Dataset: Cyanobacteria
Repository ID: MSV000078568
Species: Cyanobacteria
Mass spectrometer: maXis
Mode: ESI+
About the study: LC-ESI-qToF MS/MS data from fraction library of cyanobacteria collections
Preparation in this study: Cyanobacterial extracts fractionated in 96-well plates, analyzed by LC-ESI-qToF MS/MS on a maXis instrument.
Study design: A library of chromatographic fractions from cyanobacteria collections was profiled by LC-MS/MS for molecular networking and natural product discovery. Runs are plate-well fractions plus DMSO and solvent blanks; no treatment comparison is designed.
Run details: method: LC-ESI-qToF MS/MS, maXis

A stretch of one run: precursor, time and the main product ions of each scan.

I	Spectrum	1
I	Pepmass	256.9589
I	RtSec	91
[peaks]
178.9466 Th, 100; 179.9645 Th, 26
196.9554 Th, 22; 134.9562 Th, 18
176.9508 Th, 15; 105.0693 Th, 14
197.9713 Th, 13; 180.9498 Th, 10
125.0982 Th, 10; 117.0912 Th, 9
189.1597 Th, 9; 256.9568 Th, 9
120.9226 Th, 9; 119.0524 Th, 9
152.9666 Th, 9; 177.0416 Th, 9
144.0646 Th, 8; 180.9766 Th, 8
196.1361 Th, 8; 254.9746 Th, 8
137.1025 Th, 8; 195.9578 Th, 8
//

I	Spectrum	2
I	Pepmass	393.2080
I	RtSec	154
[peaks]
393.2086 Th, 100; 237.9300 Th, 6
240.9970 Th, 5; 373.1073 Th, 5
229.8624 Th, 5; 167.1002 Th, 5
370.9272 Th, 5; 317.1539 Th, 4
333.3887 Th, 4; 250.2151 Th, 4
183.9496 Th, 4; 149.0246 Th, 4
236.9312 Th, 4; 355.0841 Th, 4
267.1078 Th, 4; 299.9785 Th, 4
313.9724 Th, 4; 255.0861 Th, 3
282.9934 Th, 3; 294.9438 Th, 3
331.2304 Th, 3; 337.3865 Th, 3
//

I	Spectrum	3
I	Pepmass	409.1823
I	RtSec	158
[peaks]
409.1804 Th, 100; 305.1571 Th, 17
173.8234 Th, 7; 248.0601 Th, 7
227.1009 Th, 7; 283.1001 Th, 7
331.8604 Th, 6; 137.9262 Th, 6
283.1838 Th, 6; 134.9579 Th, 6
200.1049 Th, 6; 285.9667 Th, 6
352.2844 Th, 6; 365.1508 Th, 5
389.2248 Th, 5; 407.2283 Th, 5
288.8950 Th, 5; 306.1658 Th, 5
379.1813 Th, 5; 373.1606 Th, 5
359.2447 Th, 3
//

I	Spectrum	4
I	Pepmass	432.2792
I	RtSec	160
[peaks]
415.2532 Th, 100; 432.2845 Th, 39
133.0848 Th, 18; 177.1120 Th, 13
416.2564 Th, 12; 221.1385 Th, 9
417.2638 Th, 7; 327.1946 Th, 7
166.8712 Th, 7; 273.9250 Th, 7
101.0059 Th, 6; 135.0875 Th, 6
222.1509 Th, 6; 210.0930 Th, 6
265.1646 Th, 6; 269.1278 Th, 5
309.1877 Th, 5; 129.0371 Th, 5
200.1191 Th, 5; 183.9172 Th, 5
239.1427 Th, 5; 328.9020 Th, 5
//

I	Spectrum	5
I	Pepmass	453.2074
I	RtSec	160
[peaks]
453.2084 Th, 100; 349.1859 Th, 22
327.2037 Th, 13; 451.2549 Th, 13
410.8467 Th, 10; 171.0147 Th, 10
280.1583 Th, 10; 257.0794 Th, 9
266.1328 Th, 9; 432.9864 Th, 9
434.0968 Th, 9; 177.1079 Th, 8
414.9347 Th, 8; 257.9479 Th, 8
261.1345 Th, 8; 359.2546 Th, 8
418.1146 Th, 8; 273.0298 Th, 8
350.2077 Th, 8; 338.8499 Th, 8
310.9718 Th, 7; 321.1138 Th, 7
//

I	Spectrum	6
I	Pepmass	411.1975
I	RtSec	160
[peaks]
411.1964 Th, 100; 261.1299 Th, 25
305.1559 Th, 24; 409.1840 Th, 7
348.8420 Th, 6; 168.0816 Th, 6
305.1948 Th, 5; 101.0039 Th, 5
174.9877 Th, 5; 347.8281 Th, 5
179.9700 Th, 5; 357.2471 Th, 5
342.9650 Th, 5; 365.6685 Th, 5
133.0852 Th, 4; 183.1516 Th, 4
101.9481 Th, 4; 112.8941 Th, 4
295.1145 Th, 4; 303.0294 Th, 4
371.2251 Th, 4; 267.0783 Th, 4
//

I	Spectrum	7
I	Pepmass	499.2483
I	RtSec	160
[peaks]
499.2505 Th, 100; 497.2386 Th, 80
393.2169 Th, 29; 133.0863 Th, 16
233.0704 Th, 10; 308.9853 Th, 8
355.8831 Th, 8; 440.9647 Th, 8
135.0806 Th, 8; 308.9224 Th, 8
131.0681 Th, 8; 357.9282 Th, 8
256.0498 Th, 7; 461.8447 Th, 7
260.9127 Th, 7; 439.2198 Th, 7
227.0561 Th, 7; 371.1762 Th, 7
394.2282 Th, 7; 427.5174 Th, 7
307.0331 Th, 7; 414.7766 Th, 6
//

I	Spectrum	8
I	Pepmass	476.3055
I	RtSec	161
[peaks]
459.2796 Th, 100; 476.3072 Th, 65
460.2836 Th, 57; 175.0931 Th, 33
283.1774 Th, 27; 419.2425 Th, 21
371.2299 Th, 20; 252.2336 Th, 19
393.2083 Th, 19; 176.0396 Th, 18
177.1140 Th, 18; 370.9424 Th, 17
397.2316 Th, 17; 208.0186 Th, 17
263.1450 Th, 17; 415.2563 Th, 17
278.0440 Th, 16; 142.9300 Th, 16
265.1631 Th, 16; 473.2051 Th, 16
338.1909 Th, 16; 459.3635 Th, 15
//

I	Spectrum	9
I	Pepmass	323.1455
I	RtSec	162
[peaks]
323.1470 Th, 100; 217.1043 Th, 30
186.9276 Th, 11; 321.1328 Th, 9
150.0977 Th, 8; 184.9847 Th, 7
300.8856 Th, 6; 277.0561 Th, 6
307.1308 Th, 6; 244.1364 Th, 6
68.8837 Th, 6; 77.9959 Th, 6
180.0276 Th, 6; 165.9676 Th, 6
178.2193 Th, 6; 202.0578 Th, 6
218.1053 Th, 6; 321.2309 Th, 6
223.0262 Th, 5; 265.7110 Th, 5
279.7155 Th, 5; 253.1668 Th, 5
//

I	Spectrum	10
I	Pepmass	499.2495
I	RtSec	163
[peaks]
499.2500 Th, 100; 393.2091 Th, 18
349.1820 Th, 11; 467.2290 Th, 7
350.1863 Th, 7; 394.2183 Th, 6
497.2428 Th, 6; 465.4308 Th, 5
226.0945 Th, 5; 372.9532 Th, 5
166.9071 Th, 4; 338.3481 Th, 4
409.0294 Th, 4; 479.1959 Th, 4
468.2323 Th, 4; 133.1104 Th, 4
379.1931 Th, 4; 122.9464 Th, 4
325.7948 Th, 4; 418.2080 Th, 4
279.0768 Th, 4; 481.2498 Th, 4
//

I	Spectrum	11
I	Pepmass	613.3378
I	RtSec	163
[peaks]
613.3416 Th, 100; 611.3223 Th, 7
540.3987 Th, 6; 252.8976 Th, 5
459.2651 Th, 5; 506.0690 Th, 5
482.1713 Th, 4; 594.2894 Th, 4
423.2079 Th, 4; 140.1412 Th, 4
306.9876 Th, 4; 403.0469 Th, 4
461.2973 Th, 4; 445.8713 Th, 4
205.9029 Th, 4; 272.1361 Th, 4
550.4789 Th, 4; 459.0178 Th, 3
421.1023 Th, 3; 133.0851 Th, 3
317.1571 Th, 3; 318.7325 Th, 3
//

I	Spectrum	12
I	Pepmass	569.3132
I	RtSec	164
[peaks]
569.3157 Th, 100; 112.0901 Th, 14
437.2277 Th, 12; 567.3046 Th, 12
324.0018 Th, 11; 349.1807 Th, 10
336.8240 Th, 10; 253.9148 Th, 10
566.3071 Th, 10; 538.0198 Th, 10
545.4767 Th, 10; 140.0707 Th, 9
393.2126 Th, 9; 556.4907 Th, 9
567.2498 Th, 9; 411.1134 Th, 9
521.9953 Th, 9; 135.9912 Th, 9
157.1738 Th, 9; 228.1581 Th, 8
341.2318 Th, 8; 566.8944 Th, 8
//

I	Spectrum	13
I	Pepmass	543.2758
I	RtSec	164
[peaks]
543.2767 Th, 100; 437.2348 Th, 33
393.2074 Th, 30; 498.4990 Th, 11
541.2615 Th, 11; 394.2181 Th, 11
185.0119 Th, 8; 236.0125 Th, 8
351.6989 Th, 8; 374.2538 Th, 8
352.0800 Th, 8; 257.0892 Th, 7
439.2452 Th, 7; 155.9885 Th, 6
345.2243 Th, 6; 229.1270 Th, 6
221.1344 Th, 6; 434.0558 Th, 6
452.8278 Th, 6; 525.9764 Th, 6
305.1615 Th, 6; 335.1279 Th, 6
//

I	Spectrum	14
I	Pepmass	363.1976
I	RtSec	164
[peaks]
363.1989 Th, 100; 239.1488 Th, 27
305.1638 Th, 10; 107.0506 Th, 8
240.1543 Th, 7; 261.1341 Th, 7
361.1823 Th, 7; 258.0057 Th, 5
173.0611 Th, 5; 239.0118 Th, 5
277.1325 Th, 5; 336.1961 Th, 5
258.0473 Th, 5; 133.0876 Th, 4
171.0955 Th, 4; 189.0423 Th, 4
328.1449 Th, 4; 177.1160 Th, 4
260.1517 Th, 4; 301.1206 Th, 4
115.0611 Th, 4; 205.0902 Th, 4
//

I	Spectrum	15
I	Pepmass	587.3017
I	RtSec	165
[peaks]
587.3040 Th, 100; 437.2299 Th, 30
481.2625 Th, 18; 404.1469 Th, 9
555.2698 Th, 9; 459.5089 Th, 8
482.2718 Th, 8; 438.2319 Th, 8
358.1959 Th, 7; 261.1316 Th, 7
481.3203 Th, 7; 483.1950 Th, 7
318.1009 Th, 7; 483.1119 Th, 7
566.6007 Th, 7; 365.1895 Th, 6
323.1427 Th, 6; 456.0602 Th, 6
478.9526 Th, 6; 430.9892 Th, 6
456.2514 Th, 6; 364.0610 Th, 6
//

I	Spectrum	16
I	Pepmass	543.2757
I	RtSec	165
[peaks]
543.2783 Th, 100; 437.2363 Th, 32
393.2092 Th, 16; 438.2357 Th, 7
305.1652 Th, 5; 392.1877 Th, 4
439.7253 Th, 4; 504.7549 Th, 4
383.2190 Th, 4; 541.2591 Th, 4
346.7236 Th, 4; 541.3301 Th, 4
539.3088 Th, 4; 265.9742 Th, 3
272.8298 Th, 3; 439.2324 Th, 3
177.1135 Th, 3; 448.2032 Th, 3
453.7347 Th, 3; 242.8761 Th, 3
480.9802 Th, 3; 507.4991 Th, 3
//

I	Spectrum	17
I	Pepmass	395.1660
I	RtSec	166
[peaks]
395.1667 Th, 100; 261.1318 Th, 56
393.2114 Th, 33; 379.1766 Th, 12
134.0582 Th, 7; 137.0632 Th, 7
199.0793 Th, 6; 199.0989 Th, 6
393.1414 Th, 6; 210.1481 Th, 6
264.9983 Th, 6; 273.0928 Th, 6
263.1389 Th, 6; 241.1023 Th, 6
212.0969 Th, 6; 351.1172 Th, 6
364.1334 Th, 6; 372.0835 Th, 6
171.1165 Th, 5; 239.0181 Th, 5
279.1272 Th, 5; 164.0737 Th, 5
//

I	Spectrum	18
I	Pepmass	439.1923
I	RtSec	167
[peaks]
439.1937 Th, 100; 305.1570 Th, 69
437.2361 Th, 42; 306.1593 Th, 11
409.1834 Th, 6; 223.0742 Th, 5
422.2515 Th, 5; 338.0891 Th, 5
396.8596 Th, 5; 415.0247 Th, 5
254.0070 Th, 5; 346.3163 Th, 4
423.2014 Th, 4; 169.0145 Th, 4
283.2817 Th, 4; 415.6573 Th, 4
287.1937 Th, 4; 376.1120 Th, 4
238.1453 Th, 4; 295.3032 Th, 4
296.8474 Th, 4; 265.1733 Th, 4
//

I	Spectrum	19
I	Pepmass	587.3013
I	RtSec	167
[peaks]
587.3033 Th, 100; 481.2621 Th, 18
437.2354 Th, 9; 482.2670 Th, 5
483.2761 Th, 5; 135.0924 Th, 4
222.0440 Th, 3; 280.0989 Th, 3
332.0716 Th, 3; 576.7115 Th, 3
211.0290 Th, 3; 369.1784 Th, 3
557.3037 Th, 3; 217.1060 Th, 3
224.0084 Th, 3; 242.9537 Th, 3
481.3226 Th, 3; 152.0645 Th, 3
165.0847 Th, 3; 218.1237 Th, 3
242.0922 Th, 3; 477.0215 Th, 3
//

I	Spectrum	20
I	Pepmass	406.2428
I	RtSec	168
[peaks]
283.1748 Th, 100; 284.1781 Th, 20
406.2419 Th, 11; 305.1562 Th, 9
166.0602 Th, 7; 194.0021 Th, 6
183.0711 Th, 5; 288.0847 Th, 5
107.0492 Th, 5; 220.0883 Th, 5
239.0705 Th, 5; 389.2181 Th, 5
219.1270 Th, 5; 99.9867 Th, 5
176.0030 Th, 5; 340.1669 Th, 5
356.1429 Th, 5; 108.0526 Th, 5
282.1308 Th, 5; 389.1671 Th, 5
131.0000 Th, 5; 248.0639 Th, 5
//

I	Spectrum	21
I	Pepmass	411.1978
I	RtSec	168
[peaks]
411.1994 Th, 100; 305.1575 Th, 27
261.1304 Th, 8; 306.1605 Th, 6
409.1851 Th, 2; 379.1721 Th, 1
307.1628 Th, 1; 217.0835 Th, 1
391.1759 Th, 1; 408.2153 Th, 1
262.1371 Th, 1; 133.0849 Th, 1
404.8079 Th, 1
//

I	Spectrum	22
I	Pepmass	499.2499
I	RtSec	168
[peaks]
499.2519 Th, 100; 393.2096 Th, 16
349.1835 Th, 8; 467.2263 Th, 4
394.2170 Th, 3; 350.1875 Th, 2
261.1328 Th, 1; 468.2386 Th, 1
497.2245 Th, 1; 347.1594 Th, 1
239.1445 Th, 1; 496.7550 Th, 1
305.1593 Th, 1; 391.1956 Th, 1
491.7102 Th, 1; 233.0447 Th, 1
276.1797 Th, 1; 279.9892 Th, 1
281.7133 Th, 1; 326.1443 Th, 1
139.8167 Th, 1; 395.2097 Th, 1
//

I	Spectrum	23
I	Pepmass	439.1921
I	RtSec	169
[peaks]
439.1941 Th, 100; 305.1584 Th, 86
437.2299 Th, 46; 261.1273 Th, 17
335.1597 Th, 16; 207.1475 Th, 14
117.0981 Th, 12; 191.1276 Th, 12
306.1610 Th, 12; 144.0794 Th, 10
267.1408 Th, 10; 287.1500 Th, 10
337.0474 Th, 9; 342.2071 Th, 9
258.1180 Th, 9; 136.0610 Th, 9
241.1180 Th, 9; 201.0525 Th, 8
211.0927 Th, 8; 279.9892 Th, 8
289.2073 Th, 8; 361.0985 Th, 8
//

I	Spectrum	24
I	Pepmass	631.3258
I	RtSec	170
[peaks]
631.3295 Th, 100; 481.2601 Th, 21
525.2891 Th, 16; 327.1188 Th, 12
482.2697 Th, 6; 526.2957 Th, 6
305.1609 Th, 5; 393.2025 Th, 5
133.0865 Th, 4; 534.1323 Th, 4
564.9216 Th, 4; 610.7470 Th, 4
629.2318 Th, 4; 417.2415 Th, 4
587.6254 Th, 4; 168.1027 Th, 3
180.0762 Th, 3; 347.9294 Th, 3
235.9060 Th, 3; 516.2700 Th, 3
251.1105 Th, 3; 485.5215 Th, 3
//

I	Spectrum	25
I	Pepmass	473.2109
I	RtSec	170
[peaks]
473.2129 Th, 100; 261.1299 Th, 53
471.1982 Th, 53; 470.2415 Th, 19
365.1473 Th, 11; 167.0337 Th, 10
169.1078 Th, 9; 417.4244 Th, 9
191.0039 Th, 8; 379.1789 Th, 8
304.9872 Th, 8; 426.1455 Th, 8
471.2570 Th, 8; 193.0058 Th, 7
306.1699 Th, 7; 353.9535 Th, 7
327.2018 Th, 7; 467.2072 Th, 7
171.0048 Th, 7; 371.1581 Th, 7
445.2386 Th, 7; 166.0860 Th, 7
//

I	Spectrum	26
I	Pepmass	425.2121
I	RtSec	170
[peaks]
425.2136 Th, 100; 423.1979 Th, 32
305.1568 Th, 21; 261.1340 Th, 13
321.1263 Th, 13; 379.1768 Th, 9
217.1064 Th, 9; 380.1756 Th, 9
295.9844 Th, 7; 393.1531 Th, 7
229.0522 Th, 7; 288.9198 Th, 7
382.2774 Th, 7; 195.1253 Th, 6
159.0031 Th, 6; 306.1667 Th, 6
315.0849 Th, 6; 416.7010 Th, 6
252.0827 Th, 6; 290.0981 Th, 6
192.0973 Th, 6; 194.0882 Th, 6
//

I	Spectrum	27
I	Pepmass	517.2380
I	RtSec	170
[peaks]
517.2407 Th, 100; 305.1576 Th, 49
515.2242 Th, 48; 261.1308 Th, 12
514.2751 Th, 10; 327.2018 Th, 8
133.1039 Th, 8; 312.0334 Th, 7
409.1865 Th, 7; 415.2597 Th, 7
155.1326 Th, 6; 476.0793 Th, 6
245.0272 Th, 6; 327.1240 Th, 6
237.1393 Th, 6; 208.9444 Th, 6
350.1861 Th, 6; 410.2432 Th, 6
188.9141 Th, 6; 233.0616 Th, 6
337.7054 Th, 6; 348.9918 Th, 6
//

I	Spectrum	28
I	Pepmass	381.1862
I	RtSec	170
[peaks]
381.1860 Th, 100; 379.1706 Th, 39
335.1414 Th, 18; 361.1553 Th, 11
215.1890 Th, 10; 131.0867 Th, 9
324.1028 Th, 9; 183.0902 Th, 9
336.1567 Th, 9; 92.9039 Th, 8
198.1961 Th, 8; 175.1489 Th, 8
277.0954 Th, 8; 379.2681 Th, 8
162.0740 Th, 8; 173.0772 Th, 8
237.1087 Th, 8; 325.1784 Th, 8
345.6985 Th, 8; 200.0663 Th, 7
228.2518 Th, 7; 258.1086 Th, 7
//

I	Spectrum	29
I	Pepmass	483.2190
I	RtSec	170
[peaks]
483.2192 Th, 100; 481.2468 Th, 47
349.1839 Th, 39; 452.2022 Th, 18
439.1855 Th, 14; 239.1401 Th, 14
481.1772 Th, 14; 480.8368 Th, 13
261.1353 Th, 12; 331.9886 Th, 12
480.2858 Th, 12; 445.0119 Th, 12
173.0850 Th, 11; 362.1328 Th, 11
403.1881 Th, 11; 119.0810 Th, 11
189.1220 Th, 11; 303.1363 Th, 11
353.1415 Th, 11; 408.7090 Th, 11
257.1089 Th, 11; 109.1040 Th, 11
//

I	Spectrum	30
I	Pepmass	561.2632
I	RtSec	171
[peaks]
561.2653 Th, 100; 349.1813 Th, 56
305.1511 Th, 15; 559.2578 Th, 14
350.1821 Th, 12; 291.1837 Th, 10
558.2917 Th, 9; 552.7568 Th, 9
482.0375 Th, 8; 327.1245 Th, 8
178.9138 Th, 8; 557.7883 Th, 8
558.7474 Th, 8; 178.0949 Th, 7
326.2127 Th, 7; 528.9947 Th, 7
217.1346 Th, 7; 219.1213 Th, 7
261.0807 Th, 7; 479.4938 Th, 7
145.0221 Th, 7; 167.0826 Th, 7
//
